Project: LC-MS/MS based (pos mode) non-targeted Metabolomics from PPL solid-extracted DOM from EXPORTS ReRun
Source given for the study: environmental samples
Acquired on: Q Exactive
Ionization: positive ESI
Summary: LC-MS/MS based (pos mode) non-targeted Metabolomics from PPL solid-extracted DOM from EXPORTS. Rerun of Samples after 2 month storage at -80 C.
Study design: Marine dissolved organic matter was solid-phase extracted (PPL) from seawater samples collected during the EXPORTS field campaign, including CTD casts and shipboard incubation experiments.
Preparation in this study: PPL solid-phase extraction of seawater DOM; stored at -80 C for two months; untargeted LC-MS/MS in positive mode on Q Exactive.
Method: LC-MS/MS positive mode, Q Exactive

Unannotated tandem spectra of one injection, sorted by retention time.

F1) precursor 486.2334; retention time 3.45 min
mz;rel_int (%)
57.071;11
74.097;100
218.275;11
255.101;2
289.126;2
433.103;2
451.122;2

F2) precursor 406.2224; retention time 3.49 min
mz;rel_int (%)
51.986;3
57.071;11
74.097;100
111.044;3
167.034;3
232.095;3
247.099;3
300.126;7
308.223;4
361.173;4
362.232;58
370.128;3
388.140;7
406.221;46

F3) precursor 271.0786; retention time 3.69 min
mz;rel_int (%)
105.070;12
109.065;12
123.080;10
135.080;14
155.086;16
157.101;13
165.091;11
169.101;14
183.080;14
183.117;18
197.096;15
197.132;11
199.111;10
211.076;10
211.112;15
217.744;11
217.771;20
225.091;18
225.127;16
243.102;15
243.137;10
271.078;100

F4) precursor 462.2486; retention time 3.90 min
mz;rel_int (%)
57.071;11
74.097;100
95.050;2
105.070;3
109.065;3
123.080;2
175.076;2
182.795;2
221.044;2
225.136;6
234.149;11
246.854;2
297.147;2
431.734;2
444.240;3
462.249;89

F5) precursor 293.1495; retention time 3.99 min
mz;rel_int (%)
98.060;12
119.086;12
120.081;17
124.076;72
131.085;13
145.101;12
159.080;18
159.117;16
161.096;14
173.096;19
178.086;28
187.076;13
187.112;22
192.102;30
196.097;20
201.092;13
202.123;18
204.138;13
247.144;100
248.128;35
275.134;14
293.148;80

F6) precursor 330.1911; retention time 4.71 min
mz;rel_int (%)
57.071;10
74.097;100

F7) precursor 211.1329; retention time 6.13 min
mz;rel_int (%)
71.050;19
95.086;7
107.086;7
109.064;6
111.044;21
123.081;100
123.116;5
125.096;16
127.075;5
137.060;7
137.095;6
141.090;6
151.075;7
151.112;19
153.091;76
155.085;6
165.127;11
169.101;6
183.116;5
193.121;8
193.158;4
211.132;80

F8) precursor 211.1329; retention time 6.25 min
mz;rel_int (%)
71.050;15
81.070;10
95.086;13
105.070;8
109.065;9
111.044;18
119.086;9
123.081;100
123.117;10
125.096;16
137.060;9
137.096;8
147.117;8
151.075;19
151.112;43
153.091;68
155.085;12
165.127;15
169.101;14
183.117;10
193.122;13
211.130;75

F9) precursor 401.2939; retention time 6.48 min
mz;rel_int (%)
57.070;3
74.097;100
83.050;4
119.086;4
133.101;4
157.101;3
159.117;4
173.096;4
183.162;10
211.111;3
213.128;3
235.112;3
235.147;3
239.143;3
253.122;3
267.137;3
281.118;3
281.153;4
291.173;3
303.348;3
323.165;3
341.136;3

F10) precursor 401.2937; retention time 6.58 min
mz;rel_int (%)
57.071;4
74.097;100
75.100;4
81.070;3
107.086;4
119.086;5
133.101;3
145.101;3
183.162;7
185.097;3
189.089;3
197.096;3
201.091;3
209.132;3
217.934;10
217.960;4
221.132;4
249.128;3
253.120;3
267.138;3
277.158;3
281.118;3

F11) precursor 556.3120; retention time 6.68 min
mz;rel_int (%)
57.071;12
74.097;100
75.100;2
217.767;11
303.325;2

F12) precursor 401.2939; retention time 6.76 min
mz;rel_int (%)
57.071;3
74.097;100
81.070;3
105.070;3
107.086;3
109.065;3
109.101;2
121.102;3
123.081;3
131.086;3
147.185;5
173.097;2
183.163;12
201.090;3
211.113;3
215.106;2
223.148;3
239.108;3
239.140;3
267.138;3
309.149;2
341.136;3

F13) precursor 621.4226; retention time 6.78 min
mz;rel_int (%)
57.071;3
74.097;100
75.100;2
147.185;9
183.162;51
185.160;12
303.340;3

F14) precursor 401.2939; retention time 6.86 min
mz;rel_int (%)
57.071;4
74.097;100
93.070;3
119.086;3
121.102;3
135.081;3
145.102;3
147.186;4
169.101;2
173.097;3
183.162;10
185.096;3
195.117;3
199.111;3
211.112;3
217.955;11
223.112;3
249.127;3
267.138;3
281.153;3
295.131;2
383.186;3

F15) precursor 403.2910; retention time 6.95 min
mz;rel_int (%)
69.070;4
74.097;100
81.070;3
107.085;3
109.101;3
121.101;4
145.101;3
147.185;3
157.101;4
159.116;4
169.100;4
183.162;7
185.159;4
209.132;3
217.963;14
227.106;3
251.142;3
283.168;3
297.147;5
303.329;4
343.152;4
385.159;4

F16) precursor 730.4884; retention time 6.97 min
mz;rel_int (%)
57.071;2
74.097;100
147.185;11
183.162;76
185.159;14
217.819;6
217.846;4
292.227;4
303.337;2
401.290;3
403.293;3

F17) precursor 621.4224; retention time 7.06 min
mz;rel_int (%)
57.070;2
74.097;100
75.100;3
147.186;11
183.162;46
185.159;10
218.903;8

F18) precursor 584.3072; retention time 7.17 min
mz;rel_int (%)
57.071;11
74.097;100

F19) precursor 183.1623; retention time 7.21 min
mz;rel_int (%)
56.943;6
57.071;10
71.050;3
72.938;11
74.097;100
81.070;5
90.948;3
95.086;5
98.985;3
105.070;3
109.065;4
113.964;19
123.080;5
131.975;13
141.958;3
155.085;8
155.975;7
159.944;3
159.969;9
165.128;2
168.093;8
177.955;3

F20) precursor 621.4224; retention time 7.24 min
mz;rel_int (%)
57.070;3
74.097;100
147.186;9
183.162;45
185.159;11
218.908;6

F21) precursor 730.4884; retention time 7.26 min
mz;rel_int (%)
57.071;2
74.097;100
147.186;11
183.162;76
185.159;15
292.228;4
403.290;2

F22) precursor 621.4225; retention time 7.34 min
mz;rel_int (%)
57.071;4
74.097;100
147.186;10
183.162;46
185.159;11

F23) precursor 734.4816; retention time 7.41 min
mz;rel_int (%)
57.071;5
74.097;100
75.100;4
147.185;11
183.162;38
184.166;3
185.159;47
294.226;3
724.258;3

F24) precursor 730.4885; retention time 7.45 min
mz;rel_int (%)
74.097;100
147.186;15
183.162;86
185.159;18
218.097;8
292.228;4
294.225;3
401.295;3
403.291;3

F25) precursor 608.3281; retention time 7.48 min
mz;rel_int (%)
57.071;10
74.097;100
151.112;2
217.798;3
217.823;12
303.334;4

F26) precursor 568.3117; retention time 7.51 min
mz;rel_int (%)
57.071;10
74.097;100
132.055;2
218.209;10
303.323;2

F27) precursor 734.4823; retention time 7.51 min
mz;rel_int (%)
57.070;5
74.097;100
75.100;3
147.185;12
151.924;3
152.117;3
183.162;45
185.159;48
312.090;3
629.907;4

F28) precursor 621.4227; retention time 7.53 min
mz;rel_int (%)
57.070;3
74.097;100
147.185;10
183.162;52
185.159;13
303.337;2

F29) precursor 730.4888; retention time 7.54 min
mz;rel_int (%)
74.097;100
147.186;13
183.162;82
185.159;17
218.087;5
292.228;5

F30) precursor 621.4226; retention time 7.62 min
mz;rel_int (%)
57.070;2
74.097;100
147.185;9
183.162;50
185.159;13
217.851;8

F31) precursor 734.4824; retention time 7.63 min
mz;rel_int (%)
74.097;100
75.100;3
138.157;2
147.186;10
163.987;2
183.162;41
185.159;38
222.129;5
360.002;2
723.799;3

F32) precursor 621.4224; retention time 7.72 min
mz;rel_int (%)
57.071;3
74.097;100
147.185;9
183.162;47
185.159;13

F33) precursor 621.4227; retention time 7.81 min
mz;rel_int (%)
57.071;2
74.097;100
147.186;9
183.162;48
185.159;11

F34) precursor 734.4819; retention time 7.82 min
mz;rel_int (%)
57.070;2
74.097;100
75.100;3
90.115;2
147.185;14
183.162;47
185.159;50
189.035;2
222.051;7
251.848;2
259.807;2
294.225;3
350.372;2
405.288;2
474.289;2
542.792;2

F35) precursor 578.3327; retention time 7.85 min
mz;rel_int (%)
57.071;12
69.003;2
74.097;100
119.972;2
174.947;2
218.267;14
303.335;3
371.303;2
432.979;2
436.217;2
501.662;2

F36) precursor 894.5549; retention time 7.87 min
mz;rel_int (%)
74.097;100
144.992;5
147.185;15
183.162;96
185.159;35
204.149;5
257.885;6
292.225;6
294.225;6
401.295;13
403.291;24
405.288;6

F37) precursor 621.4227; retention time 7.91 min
mz;rel_int (%)
57.071;2
74.097;100
147.185;10
183.162;48
185.159;12
222.069;3

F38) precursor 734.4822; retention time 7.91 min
mz;rel_int (%)
55.913;2
57.070;4
74.097;100
110.081;2
147.185;9
183.162;43
185.159;45
222.142;2
303.329;5
419.082;2
618.120;2

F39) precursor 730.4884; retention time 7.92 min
mz;rel_int (%)
57.071;2
74.097;100
147.186;14
183.162;76
185.160;16
218.093;6
292.228;4
294.225;2
401.294;2

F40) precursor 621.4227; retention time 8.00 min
mz;rel_int (%)
74.097;100
147.186;10
183.162;50
185.159;12
222.063;2

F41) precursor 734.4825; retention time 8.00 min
mz;rel_int (%)
57.071;2
74.097;100
75.100;3
147.186;13
165.881;2
183.162;47
184.166;3
185.159;40
221.790;5
294.224;3
403.288;2

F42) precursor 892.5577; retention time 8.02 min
mz;rel_int (%)
74.097;74
147.186;15
183.163;100
185.159;9
219.787;16
292.227;13
303.311;6
401.295;30
403.291;15
555.206;5

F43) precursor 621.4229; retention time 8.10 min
mz;rel_int (%)
57.071;2
74.097;100
147.186;9
183.162;48
185.159;12

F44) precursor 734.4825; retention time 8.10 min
mz;rel_int (%)
57.071;3
74.097;100
75.100;2
147.185;12
183.162;43
184.166;2
185.159;44
294.225;6
303.342;2

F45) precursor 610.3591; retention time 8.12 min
mz;rel_int (%)
57.071;13
74.097;100
80.217;2
118.412;3
177.639;2
218.450;14
303.340;4

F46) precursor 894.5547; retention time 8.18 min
mz;rel_int (%)
74.097;82
88.969;5
147.186;15
159.864;5
183.162;100
185.159;28
257.996;6
292.227;8
303.331;9
307.160;6
401.296;11
403.292;27
529.430;5
764.881;5

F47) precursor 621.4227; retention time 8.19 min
mz;rel_int (%)
57.071;2
74.097;100
147.186;9
183.162;46
185.159;13
621.419;19

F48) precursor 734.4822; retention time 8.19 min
mz;rel_int (%)
74.097;100
147.186;11
183.162;42
184.165;2
185.159;39
222.061;5
294.225;4
403.295;2

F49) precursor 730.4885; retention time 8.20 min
mz;rel_int (%)
57.071;2
74.097;100
147.186;14
183.162;90
185.159;19
217.979;5
292.227;5
294.226;2
401.293;2
403.292;2

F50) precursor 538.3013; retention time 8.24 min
mz;rel_int (%)
57.071;10
74.097;100
217.079;16
217.105;4
303.326;4
417.971;2
426.461;2

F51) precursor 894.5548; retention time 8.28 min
mz;rel_int (%)
74.097;85
147.185;16
155.955;6
183.162;100
185.159;33
218.931;28
241.789;5
274.075;6
292.228;7
295.002;6
303.341;9
304.690;5
375.409;6
401.293;17
403.291;22
405.284;7

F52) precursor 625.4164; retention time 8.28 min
mz;rel_int (%)
57.071;3
74.097;100
75.100;6
126.867;3
147.185;5
183.162;15
185.159;29
274.085;3
338.738;3
369.200;3
384.920;3

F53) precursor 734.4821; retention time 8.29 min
mz;rel_int (%)
57.071;2
74.097;100
147.185;13
183.162;51
184.166;3
185.160;45
195.946;2
222.065;5
235.761;2
294.225;3
403.290;2
405.286;2

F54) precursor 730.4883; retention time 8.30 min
mz;rel_int (%)
74.097;100
147.186;13
183.162;84
185.159;15
292.228;4
294.224;3
401.296;3
403.293;2

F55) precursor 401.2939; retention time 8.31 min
mz;rel_int (%)
57.071;3
74.097;100
115.087;3
147.186;3
183.162;12

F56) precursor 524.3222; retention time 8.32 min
mz;rel_int (%)
57.071;11
74.097;100
217.025;19
303.311;2
303.345;3
400.000;2

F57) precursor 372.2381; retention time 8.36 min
mz;rel_int (%)
57.071;11
74.097;100
356.211;7
372.244;72

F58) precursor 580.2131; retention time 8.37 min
mz;rel_int (%)
57.071;11
74.097;100
217.948;12
392.056;2

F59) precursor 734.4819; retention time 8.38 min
mz;rel_int (%)
57.071;3
74.097;100
75.100;3
147.186;11
183.162;44
184.165;4
185.159;38
222.064;5
292.228;2
294.223;2

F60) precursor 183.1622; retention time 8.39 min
mz;rel_int (%)
56.943;4
57.071;10
72.938;11
74.097;100
81.070;4
90.948;5
95.086;4
97.969;3
102.948;3
109.065;3
113.964;27
123.081;3
131.974;15
137.002;3
137.096;2
137.132;3
141.958;4
155.086;4
155.975;7
159.969;8
168.093;4
177.956;3

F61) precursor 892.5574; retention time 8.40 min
mz;rel_int (%)
74.097;74
147.186;13
161.870;5
175.149;4
179.198;5
183.162;100
185.160;9
292.228;5
303.332;11
401.293;23
403.289;13
415.081;4
487.117;4
851.568;6

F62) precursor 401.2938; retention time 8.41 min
mz;rel_int (%)
74.097;100
147.186;4
183.162;12
218.190;7

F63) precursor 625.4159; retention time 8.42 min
mz;rel_int (%)
57.071;5
74.097;100
75.100;5
147.185;7
183.162;18
185.159;29
198.840;3
217.945;7
217.972;10
253.869;3
303.319;4
544.588;2
